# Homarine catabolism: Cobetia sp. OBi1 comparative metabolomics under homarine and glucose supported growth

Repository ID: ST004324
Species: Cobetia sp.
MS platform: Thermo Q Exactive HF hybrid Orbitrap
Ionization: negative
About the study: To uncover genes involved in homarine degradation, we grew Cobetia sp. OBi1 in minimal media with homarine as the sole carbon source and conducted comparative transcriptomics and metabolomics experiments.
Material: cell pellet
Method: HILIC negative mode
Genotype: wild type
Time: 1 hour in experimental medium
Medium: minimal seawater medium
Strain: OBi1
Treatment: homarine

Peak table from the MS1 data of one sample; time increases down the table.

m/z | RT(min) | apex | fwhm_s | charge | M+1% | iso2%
116.003 | 9.71 | 4.7e4 | 9 | - | - | -
235.006 | 9.71 | 3.7e4 | 22 | - | - | -
491.488 | 9.71 | 3.1e4 | 13 | - | - | -
499.656 | 9.71 | 2.8e4 | 6 | - | - | -
515.993 | 9.74 | 6.6e4 | 16 | - | - | -
127.943 | 9.76 | 1.4e5 | 18 | - | - | -
110.916 | 9.76 | 8.3e4 | 14 | - | - | -
331.480 | 9.76 | 7.7e4 | 11 | - | - | -
411.984 | 9.76 | 5.7e4 | 19 | - | - | -
383.485 | 9.76 | 4.2e4 | 12 | - | - | -
168.024 | 9.76 | 3.3e4 | 17 | - | - | -
410.985 | 9.76 | 3.2e4 | 12 | - | - | -
435.490 | 9.76 | 2.8e4 | 16 | - | - | -
198.934 | 9.76 | 2.7e4 | 13 | - | - | -
106.922 | 9.78 | 2.3e5 | 19 | - | - | -
460.993 | 9.78 | 1.8e5 | 17 | 1 | 29 | -
356.984 | 9.78 | 1.3e5 | 20 | - | - | -
199.970 | 9.78 | 1.1e5 | 18 | - | - | -
176.952 | 9.78 | 6.7e4 | 16 | - | - | -
302.981 | 9.78 | 5.1e4 | 10 | - | - | -
489.491 | 9.78 | 5.0e4 | 13 | - | - | -
436.488 | 9.78 | 4.4e4 | 20 | - | - | -
382.486 | 9.78 | 4.2e4 | 16 | - | - | -
519.987 | 9.78 | 4.2e4 | 5 | - | - | -
596.497 | 9.78 | 3.9e4 | 11 | - | - | -
408.988 | 9.78 | 3.7e4 | 16 | - | - | -
381.488 | 9.78 | 3.5e4 | 17 | - | - | -
621.999 | 9.78 | 3.5e4 | 15 | - | - | -
622.998 | 9.78 | 3.1e4 | 7 | - | - | -
595.498 | 9.78 | 2.7e4 | 5 | - | - | -
462.990 | 9.80 | 2.4e5 | 19 | 1 | 20 | 82
108.919 | 9.80 | 2.3e5 | 22 | - | - | -
329.483 | 9.80 | 1.9e5 | 13 | - | - | -
303.980 | 9.80 | 1.8e5 | 23 | - | - | -
250.977 | 9.80 | 1.6e5 | 23 | - | - | -
91.966 | 9.80 | 1.4e5 | 22 | - | - | -
330.482 | 9.80 | 1.4e5 | 17 | - | - | -
246.983 | 9.80 | 1.3e5 | 23 | - | - | -
354.986 | 9.80 | 1.3e5 | 15 | - | - | -
328.485 | 9.80 | 1.2e5 | 12 | - | - | -
409.987 | 9.80 | 1.0e5 | 15 | - | - | -
466.984 | 9.80 | 8.8e4 | 17 | - | - | -
178.949 | 9.80 | 8.3e4 | 20 | - | - | -
355.985 | 9.80 | 7.9e4 | 12 | - | - | -
327.486 | 9.80 | 7.3e4 | 16 | - | - | -
517.990 | 9.80 | 6.1e4 | 16 | - | - | -
458.996 | 9.80 | 5.8e4 | 13 | - | - | -
252.974 | 9.80 | 5.6e4 | 11 | - | - | -
146.966 | 9.80 | 5.0e4 | 24 | - | - | -
597.495 | 9.80 | 4.9e4 | 9 | - | - | -
180.946 | 9.80 | 4.9e4 | 15 | - | - | -
490.490 | 9.80 | 4.3e4 | 19 | - | - | -
237.003 | 9.80 | 4.0e4 | 29 | - | - | -
183.999 | 9.80 | 3.9e4 | 32 | - | - | -
624.995 | 9.80 | 3.9e4 | 13 | - | - | -
598.494 | 9.80 | 3.4e4 | 10 | - | - | -
623.997 | 9.80 | 3.4e4 | 12 | - | - | -
332.479 | 9.80 | 3.4e4 | 13 | - | - | -
437.487 | 9.80 | 3.0e4 | 18 | - | - | -
405.993 | 9.80 | 2.9e4 | 17 | - | - | -
434.491 | 9.80 | 2.8e4 | 5 | - | - | -
498.991 | 9.80 | 2.6e4 | 10 | - | - | -
570.994 | 9.80 | 2.6e4 | 7 | - | - | -
131.035 | 9.81 | 1.6e5 | 4 | - | - | -
130.040 | 9.81 | 1.3e5 | 4 | - | - | -
66.009 | 9.81 | 8.9e4 | 4 | - | - | -
93.008 | 9.81 | 8.5e4 | 4 | - | - | -
299.986 | 9.81 | 8.5e4 | 22 | - | - | -
407.990 | 9.81 | 7.1e4 | 20 | - | - | -
357.982 | 9.81 | 5.6e4 | 17 | - | - | -
182.002 | 9.81 | 4.0e4 | 38 | - | - | -
146.035 | 9.81 | 3.0e4 | 15 | - | - | -
224.007 | 9.81 | 2.9e4 | 20 | - | - | -
202.928 | 9.81 | 2.6e4 | 16 | - | - | -
96.921 | 9.86 | 1.2e5 | 12 | - | - | -
128.891 | 9.86 | 8.5e4 | 25 | - | - | -
146.866 | 9.86 | 3.3e4 | 11 | - | - | -
173.957 | 9.86 | 3.2e4 | 9 | - | - | -
187.062 | 9.86 | 2.8e4 | 18 | - | - | -
146.072 | 9.86 | 2.7e4 | 8 | - | - | -
93.008 | 9.88 | 1.0e5 | 5 | - | - | -
66.009 | 9.88 | 7.5e4 | 4 | - | - | -
364.890 | 9.88 | 4.9e4 | 6 | - | - | -
233.924 | 9.88 | 4.9e4 | 5 | - | - | -
96.723 | 9.88 | 4.7e4 | 17 | - | - | -
144.869 | 9.88 | 4.3e4 | 16 | - | - | -
67.029 | 9.88 | 2.7e4 | 24 | - | - | -
84.027 | 9.88 | 2.7e4 | 18 | - | - | -
232.925 | 9.89 | 2.5e5 | 9 | - | - | -
288.909 | 9.89 | 1.7e5 | 7 | - | - | -
171.077 | 9.89 | 8.7e4 | 11 | - | - | -
377.086 | 9.89 | 3.8e4 | 15 | - | - | -
312.909 | 9.91 | 2.3e5 | 8 | 1 | 29 | -
114.935 | 9.91 | 1.8e5 | 15 | - | - | -
225.026 | 9.91 | 1.0e5 | 8 | - | - | -
223.029 | 9.91 | 9.9e4 | 8 | - | - | -
211.931 | 9.91 | 9.7e4 | 6 | - | - | -
287.912 | 9.91 | 6.3e4 | 10 | - | - | -
172.007 | 9.91 | 4.8e4 | 79 | - | - | -
141.000 | 9.91 | 3.0e4 | 10 | - | - | -
390.886 | 9.91 | 2.9e4 | 6 | - | - | -
112.985 | 9.92 | 1.7e5 | 65 | - | - | -
100.970 | 9.92 | 1.6e5 | 48 | - | - | -
93.020 | 9.92 | 1.0e5 | 10 | - | - | -
336.899 | 9.92 | 7.6e4 | 11 | - | - | -
165.040 | 9.92 | 5.2e4 | 11 | - | - | -
159.540 | 9.92 | 4.7e4 | 10 | - | - | -
62.984 | 9.92 | 3.8e4 | 8 | - | - | -
259.921 | 9.92 | 2.6e4 | 27 | - | - | -
196.038 | 9.94 | 2.2e5 | 7 | - | - | -
303.002 | 9.94 | 1.0e5 | 8 | - | - | -
212.928 | 9.94 | 7.3e4 | 8 | - | - | -
242.104 | 9.94 | 4.7e4 | 8 | - | - | -
312.121 | 9.94 | 4.4e4 | 8 | - | - | -
115.039 | 9.95 | 1.4e5 | 14 | - | - | -
240.002 | 9.95 | 1.2e5 | 10 | - | - | -
96.986 | 9.95 | 1.1e5 | 18 | - | - | -
227.450 | 9.95 | 6.0e4 | 22 | - | - | -
143.047 | 9.95 | 5.6e4 | 5 | - | - | -
131.956 | 9.95 | 5.6e4 | 8 | - | - | -
241.999 | 9.95 | 4.7e4 | 12 | - | - | -
97.975 | 9.95 | 4.4e4 | 24 | - | - | -
171.006 | 9.95 | 3.3e4 | 5 | - | - | -
249.055 | 9.95 | 3.1e4 | 18 | - | - | -
113.060 | 9.97 | 1.1e5 | 8 | - | - | -
198.035 | 9.97 | 9.2e4 | 6 | - | - | -
114.055 | 9.97 | 7.2e4 | 11 | - | - | -
416.439 | 9.97 | 6.1e4 | 10 | - | - | -
160.585 | 9.97 | 6.1e4 | 10 | - | - | -
137.891 | 9.97 | 5.8e4 | 10 | - | - | -
233.994 | 9.97 | 5.3e4 | 9 | - | - | -
279.035 | 9.97 | 5.0e4 | 7 | - | - | -
173.082 | 9.97 | 5.0e4 | 7 | - | - | -
170.996 | 9.97 | 4.7e4 | 8 | - | - | -
293.176 | 9.97 | 4.7e4 | 25 | - | - | -
98.984 | 9.97 | 4.1e4 | 47 | - | - | -
123.487 | 9.97 | 2.8e4 | 22 | - | - | -
321.131 | 9.98 | 2.0e5 | 7 | - | - | -
122.035 | 9.98 | 9.7e4 | 14 | - | - | -
173.828 | 9.98 | 8.4e4 | 7 | - | - | -
66.009 | 9.98 | 7.4e4 | 10 | - | - | -
340.125 | 9.98 | 6.9e4 | 8 | - | - | -
428.094 | 9.98 | 6.3e4 | 9 | - | - | -
170.833 | 9.98 | 5.7e4 | 8 | - | - | -
88.987 | 9.98 | 5.0e4 | 11 | - | - | -
343.101 | 9.98 | 4.7e4 | 9 | - | - | -
149.046 | 9.98 | 3.6e4 | 11 | - | - | -
76.958 | 9.98 | 3.2e4 | 8 | - | - | -
135.894 | 10.00 | 9.9e4 | 13 | - | - | -
419.009 | 10.00 | 6.0e4 | 7 | - | - | -
300.980 | 10.00 | 5.7e4 | 20 | - | - | -
138.859 | 10.00 | 5.1e4 | 6 | - | - | -
387.077 | 10.00 | 4.5e4 | 11 | - | - | -
61.998 | 10.02 | 1.2e5 | 38 | - | - | -
74.961 | 10.02 | 1.0e5 | 7 | - | - | -
61.027 | 10.02 | 5.7e4 | 19 | - | - | -
99.008 | 10.02 | 5.5e4 | 24 | - | - | -
116.024 | 10.02 | 4.4e4 | 28 | - | - | -
173.046 | 10.02 | 3.6e4 | 9 | - | - | -
61.017 | 10.03 | 6.9e4 | 7 | - | - | -
61.036 | 10.03 | 6.1e4 | 26 | - | - | -
120.031 | 10.03 | 4.0e4 | 26 | - | - | -
114.019 | 10.05 | 9.5e4 | 61 | - | - | -
202.072 | 10.05 | 5.3e4 | 8 | - | - | -
69.008 | 10.05 | 4.9e4 | 18 | - | - | -
283.629 | 10.05 | 3.5e4 | 32 | - | - | -
115.014 | 10.05 | 3.4e4 | 43 | - | - | -
88.039 | 10.05 | 3.1e4 | 7 | - | - | -
365.095 | 10.06 | 1.2e5 | 12 | - | - | -
82.029 | 10.06 | 9.8e4 | 10 | - | - | -
95.975 | 10.06 | 8.9e4 | 8 | - | - | -
145.051 | 10.08 | 2.7e5 | 12 | - | - | -
148.051 | 10.08 | 1.2e5 | 11 | - | - | -
171.067 | 10.08 | 1.1e5 | 12 | - | - | -
189.077 | 10.08 | 7.8e4 | 11 | - | - | -
172.062 | 10.08 | 4.6e4 | 10 | - | - | -
112.039 | 10.08 | 3.8e4 | 40 | - | - | -
152.046 | 10.08 | 3.4e4 | 9 | - | - | -
123.008 | 10.08 | 2.6e4 | 20 | - | - | -
412.005 | 10.09 | 8.2e4 | 10 | - | - | -
186.078 | 10.09 | 8.0e4 | 6 | - | - | -
198.017 | 10.09 | 4.0e4 | 8 | - | - | -
212.131 | 10.09 | 4.0e4 | 7 | - | - | -
134.046 | 10.09 | 3.6e4 | 33 | - | - | -
206.163 | 10.09 | 3.5e4 | 16 | - | - | -
61.010 | 10.09 | 3.0e4 | 14 | - | - | -
356.009 | 10.11 | 6.0e4 | 6 | - | - | -
156.996 | 10.11 | 3.5e4 | 12 | - | - | -
273.110 | 10.11 | 3.2e4 | 11 | - | - | -
110.024 | 10.11 | 2.9e4 | 6 | - | - | -
371.150 | 10.11 | 2.7e4 | 7 | - | - | -
68.024 | 10.13 | 5.0e4 | 21 | - | - | -
222.036 | 10.13 | 4.9e4 | 8 | - | - | -
148.112 | 10.13 | 4.4e4 | 23 | - | - | -
94.996 | 10.13 | 3.7e4 | 8 | - | - | -
268.902 | 10.13 | 3.5e4 | 30 | - | - | -
212.874 | 10.13 | 3.1e4 | 29 | - | - | -
168.050 | 10.14 | 3.2e4 | 38 | - | - | -
217.048 | 10.14 | 3.1e4 | 7 | - | - | -
288.910 | 10.16 | 1.9e5 | 24 | - | - | -
287.912 | 10.16 | 5.3e4 | 31 | - | - | -
228.070 | 10.16 | 5.2e4 | 45 | - | - | -
403.556 | 10.18 | 5.6e4 | 20 | - | - | -
230.917 | 10.18 | 5.0e4 | 30 | - | - | -
167.057 | 10.18 | 4.1e4 | 39 | - | - | -
289.909 | 10.18 | 3.3e4 | 15 | - | - | -
810.126 | 10.19 | 1.0e5 | 25 | 1 | 31 | -
169.098 | 10.19 | 4.6e4 | 37 | - | - | -
96.951 | 10.19 | 2.7e4 | 24 | - | - | -
364.890 | 10.21 | 7.6e4 | 25 | - | - | -
292.017 | 10.21 | 4.7e4 | 11 | - | - | -
223.798 | 10.21 | 2.6e4 | 8 | - | - | -
254.698 | 10.23 | 1.4e5 | 17 | 3 | 26 | -
129.018 | 10.23 | 1.1e5 | 11 | - | - | -
181.071 | 10.23 | 3.4e4 | 16 | - | - | -
100.985 | 10.24 | 2.0e5 | 22 | - | - | -
131.036 | 10.24 | 1.5e5 | 15 | - | - | -
108.019 | 10.24 | 6.2e4 | 25 | - | - | -
135.055 | 10.24 | 4.0e4 | 21 | - | - | -
165.078 | 10.24 | 3.8e4 | 24 | - | - | -
127.050 | 10.24 | 3.5e4 | 39 | - | - | -
79.956 | 10.24 | 3.3e4 | 23 | - | - | -
138.030 | 10.24 | 2.8e4 | 32 | - | - | -
85.028 | 10.26 | 1.2e5 | 223 | - | - | -
130.027 | 10.26 | 6.7e4 | 15 | - | - | -
127.025 | 10.26 | 4.9e4 | 19 | - | - | -
125.023 | 10.26 | 2.6e4 | 8 | - | - | -
185.991 | 10.28 | 4.5e4 | 12 | - | - | -
379.975 | 10.28 | 3.3e4 | 14 | - | - | -
108.039 | 10.28 | 2.6e4 | 15 | - | - | -
236.953 | 10.28 | 2.6e4 | 30 | - | - | -
323.980 | 10.28 | 2.6e4 | 12 | - | - | -
61.001 | 10.30 | 2.0e5 | 20 | - | - | -
214.833 | 10.30 | 5.4e4 | 26 | - | - | -
134.972 | 10.30 | 4.5e4 | 19 | - | - | -
346.056 | 10.30 | 4.0e4 | 13 | - | - | -
129.035 | 10.30 | 3.3e4 | 14 | - | - | -
95.975 | 10.32 | 2.2e5 | 36 | - | - | -
195.051 | 10.32 | 2.1e5 | 15 | - | - | -
112.985 | 10.32 | 9.9e4 | 46 | - | - | -
107.024 | 10.32 | 9.3e4 | 32 | - | - | -
122.035 | 10.32 | 7.9e4 | 9 | - | - | -
177.078 | 10.32 | 5.3e4 | 27 | - | - | -
134.072 | 10.32 | 4.2e4 | 23 | - | - | -
144.066 | 10.32 | 3.5e4 | 13 | - | - | -
110.043 | 10.32 | 3.4e4 | 25 | - | - | -
99.044 | 10.32 | 2.8e4 | 39 | - | - | -
124.051 | 10.33 | 9.2e4 | 44 | - | - | -
61.027 | 10.33 | 4.1e4 | 21 | - | - | -
366.887 | 10.33 | 4.0e4 | 26 | - | - | -
235.122 | 10.35 | 5.0e4 | 38 | - | - | -
88.987 | 10.35 | 2.8e4 | 12 | - | - | -
215.010 | 10.37 | 2.9e4 | 23 | - | - | -
339.200 | 10.37 | 2.6e4 | 22 | - | - | -
235.954 | 10.39 | 1.8e5 | 36 | - | - | -
162.959 | 10.39 | 7.6e4 | 28 | - | - | -
272.884 | 10.39 | 3.9e4 | 29 | - | - | -
141.066 | 10.39 | 2.6e4 | 13 | - | - | -
113.023 | 10.41 | 1.4e5 | 34 | - | - | -
179.056 | 10.41 | 9.1e4 | 34 | - | - | -
234.922 | 10.41 | 6.8e4 | 30 | - | - | -
293.892 | 10.41 | 3.8e4 | 29 | - | - | -
143.071 | 10.41 | 2.8e4 | 32 | - | - | -
147.067 | 10.42 | 8.9e4 | 11 | - | - | -
144.056 | 10.42 | 6.7e4 | 11 | - | - | -
195.939 | 10.42 | 4.7e4 | 18 | - | - | -
190.073 | 10.42 | 4.0e4 | 32 | - | - | -
89.013 | 10.42 | 3.7e4 | 15 | - | - | -
184.062 | 10.42 | 3.7e4 | 29 | - | - | -
123.008 | 10.42 | 3.6e4 | 9 | - | - | -
133.040 | 10.42 | 3.5e4 | 18 | - | - | -
216.089 | 10.42 | 3.4e4 | 9 | - | - | -
119.024 | 10.42 | 3.2e4 | 23 | - | - | -
194.906 | 10.44 | 1.8e5 | 39 | - | - | -
155.946 | 10.44 | 1.6e5 | 30 | - | - | -
176.929 | 10.44 | 5.5e4 | 18 | - | - | -
210.914 | 10.44 | 3.4e4 | 25 | - | - | -
298.990 | 10.44 | 3.2e4 | 27 | - | - | -
107.933 | 10.44 | 3.1e4 | 28 | - | - | -
346.872 | 10.46 | 1.4e5 | 41 | - | - | -
166.957 | 10.46 | 5.0e4 | 31 | - | - | -
195.906 | 10.46 | 4.4e4 | 30 | - | - | -
95.984 | 10.46 | 4.3e4 | 27 | - | - | -
165.040 | 10.46 | 3.3e4 | 21 | - | - | -
277.087 | 10.46 | 3.1e4 | 10 | - | - | -
116.959 | 10.46 | 2.8e4 | 33 | - | - | -
254.907 | 10.46 | 2.6e4 | 14 | - | - | -
332.884 | 10.48 | 6.8e4 | 17 | - | - | -
370.869 | 10.48 | 4.6e4 | 24 | - | - | -
312.899 | 10.48 | 4.2e4 | 32 | - | - | -
61.004 | 10.48 | 3.4e4 | 13 | - | - | -
160.949 | 10.48 | 3.2e4 | 32 | - | - | -
274.881 | 10.48 | 2.9e4 | 28 | - | - | -
71.013 | 10.49 | 2.0e5 | 34 | - | - | -
313.931 | 10.49 | 8.1e4 | 34 | - | - | -
141.016 | 10.49 | 2.6e4 | 23 | - | - | -
74.993 | 10.51 | 6.9e4 | 41 | - | - | -
122.967 | 10.51 | 5.4e4 | 16 | - | - | -
228.932 | 10.51 | 3.6e4 | 26 | - | - | -
61.017 | 10.51 | 3.4e4 | 9 | - | - | -
289.909 | 10.51 | 2.8e4 | 9 | - | - | -
101.023 | 10.53 | 2.1e5 | 54 | - | - | -
259.094 | 10.53 | 9.1e4 | 10 | - | - | -
156.943 | 10.53 | 9.1e4 | 33 | - | - | -
321.050 | 10.53 | 9.0e4 | 13 | - | - | -
199.170 | 10.53 | 4.9e4 | 43 | - | - | -
188.939 | 10.53 | 4.5e4 | 28 | - | - | -
354.866 | 10.53 | 4.1e4 | 26 | - | - | -
152.035 | 10.53 | 3.6e4 | 19 | - | - | -
344.183 | 10.55 | 2.2e5 | 11 | 1 | 19 | -
292.892 | 10.55 | 1.5e5 | 30 | - | - | -
237.125 | 10.55 | 1.2e5 | 54 | - | - | -
233.924 | 10.55 | 9.5e4 | 31 | - | - | -
300.905 | 10.55 | 5.1e4 | 13 | - | - | -
154.061 | 10.55 | 4.3e4 | 13 | - | - | -
84.990 | 10.55 | 2.9e4 | 38 | - | - | -
156.954 | 10.55 | 2.8e4 | 28 | - | - | -
117.091 | 10.55 | 2.8e4 | 17 | - | - | -
234.933 | 10.57 | 1.0e5 | 28 | - | - | -
144.975 | 10.57 | 1.0e5 | 39 | - | - | -
143.034 | 10.57 | 8.7e4 | 26 | - | - | -
366.165 | 10.57 | 4.1e4 | 8 | - | - | -
216.922 | 10.57 | 3.7e4 | 27 | - | - | -
242.052 | 10.60 | 7.8e4 | 37 | - | - | -
117.928 | 10.60 | 5.8e4 | 38 | - | - | -
341.109 | 10.60 | 4.6e4 | 37 | - | - | -
414.876 | 10.60 | 3.2e4 | 30 | - | - | -
258.921 | 10.60 | 3.0e4 | 31 | - | - | -
129.055 | 10.62 | 4.4e4 | 45 | - | - | -
126.904 | 10.64 | 1.7e5 | 6 | - | - | -
519.015 | 10.64 | 8.8e4 | 5 | - | - | -
350.103 | 10.64 | 7.3e4 | 11 | - | - | -
426.999 | 10.64 | 5.2e4 | 5 | - | - | -
311.037 | 10.64 | 5.0e4 | 4 | - | - | -
227.202 | 10.64 | 3.2e4 | 40 | - | - | -
447.136 | 10.66 | 8.2e4 | 5 | - | - | -
229.002 | 10.66 | 6.3e4 | 9 | - | - | -
212.835 | 10.66 | 3.4e4 | 35 | - | - | -
473.283 | 10.66 | 3.4e4 | 33 | - | - | -
264.073 | 10.66 | 3.0e4 | 5 | - | - | -
61.027 | 10.67 | 5.7e4 | 7 | - | - | -
449.024 | 10.67 | 3.3e4 | 4 | - | - | -
166.022 | 10.69 | 3.4e4 | 19 | - | - | -
108.056 | 10.69 | 3.3e4 | 14 | - | - | -
92.050 | 10.71 | 1.8e5 | 234 | - | - | -
463.131 | 10.71 | 7.9e4 | 6 | - | - | -
158.016 | 10.71 | 3.9e4 | 19 | - | - | -
145.051 | 10.72 | 2.7e5 | 13 | - | - | -
93.033 | 10.72 | 2.6e5 | 33 | - | - | -
131.035 | 10.72 | 1.8e5 | 17 | - | - | -
210.059 | 10.72 | 1.5e5 | 20 | - | - | -
130.040 | 10.72 | 1.4e5 | 6 | - | - | -
72.008 | 10.72 | 1.0e5 | 52 | - | - | -
121.040 | 10.72 | 8.1e4 | 5 | - | - | -
93.019 | 10.72 | 8.0e4 | 11 | - | - | -
212.131 | 10.72 | 6.1e4 | 6 | - | - | -
284.268 | 10.72 | 5.8e4 | 52 | - | - | -
283.630 | 10.72 | 5.7e4 | 5 | - | - | -
283.638 | 10.72 | 5.2e4 | 9 | - | - | -
198.079 | 10.72 | 3.7e4 | 6 | - | - | -
136.051 | 10.74 | 2.2e5 | 11 | - | - | -
213.074 | 10.74 | 1.7e5 | 15 | - | - | -
87.044 | 10.74 | 1.7e5 | 236 | - | - | -
163.062 | 10.74 | 1.6e5 | 17 | - | - | -
214.080 | 10.74 | 1.6e5 | 59 | - | - | -
157.051 | 10.74 | 1.5e5 | 11 | - | - | -
95.024 | 10.74 | 1.3e5 | 21 | - | - | -
138.019 | 10.74 | 1.2e5 | 190 | - | - | -
133.051 | 10.74 | 1.2e5 | 21 | - | - | -
107.024 | 10.74 | 8.6e4 | 13 | - | - | -
138.066 | 10.74 | 8.6e4 | 10 | - | - | -
82.960 | 10.74 | 7.6e4 | 66 | - | - | -
65.997 | 10.74 | 6.4e4 | 8 | - | - | -
61.017 | 10.75 | 1.4e5 | 11 | - | - | -
76.987 | 10.75 | 7.4e4 | 11 | - | - | -
100.039 | 10.75 | 7.4e4 | 85 | - | - | -
103.014 | 10.75 | 5.2e4 | 17 | - | - | -
61.002 | 10.77 | 2.3e5 | 7 | - | - | -
238.065 | 10.77 | 1.1e5 | 12 | - | - | -
120.031 | 10.77 | 8.9e4 | 7 | - | - | -
61.009 | 10.77 | 6.3e4 | 11 | - | - | -
268.202 | 10.79 | 1.8e5 | 13 | - | - | -
67.029 | 10.79 | 8.4e4 | 8 | - | - | -
120.056 | 10.80 | 2.4e5 | 21 | - | - | -
148.051 | 10.80 | 1.8e5 | 6 | - | - | -
159.067 | 10.80 | 1.3e5 | 18 | - | - | -
223.732 | 10.80 | 1.2e5 | 15 | - | - | -
72.992 | 10.80 | 1.1e5 | 16 | - | - | -
227.454 | 10.80 | 9.4e4 | 17 | - | - | -
219.051 | 10.80 | 6.5e4 | 6 | - | - | -
129.066 | 10.80 | 6.1e4 | 13 | - | - | -
114.935 | 10.82 | 2.7e5 | 52 | - | - | -
223.739 | 10.82 | 1.9e5 | 14 | - | - | -
249.062 | 10.82 | 1.8e5 | 11 | - | - | -
63.999 | 10.82 | 1.1e5 | 33 | - | - | -
364.056 | 10.82 | 7.7e4 | 13 | - | - | -
125.899 | 10.83 | 2.3e5 | 65 | - | - | -
265.950 | 10.83 | 2.1e5 | 14 | - | - | -
87.008 | 10.83 | 1.7e5 | 286 | - | - | -
146.024 | 10.83 | 1.1e5 | 13 | - | - | -
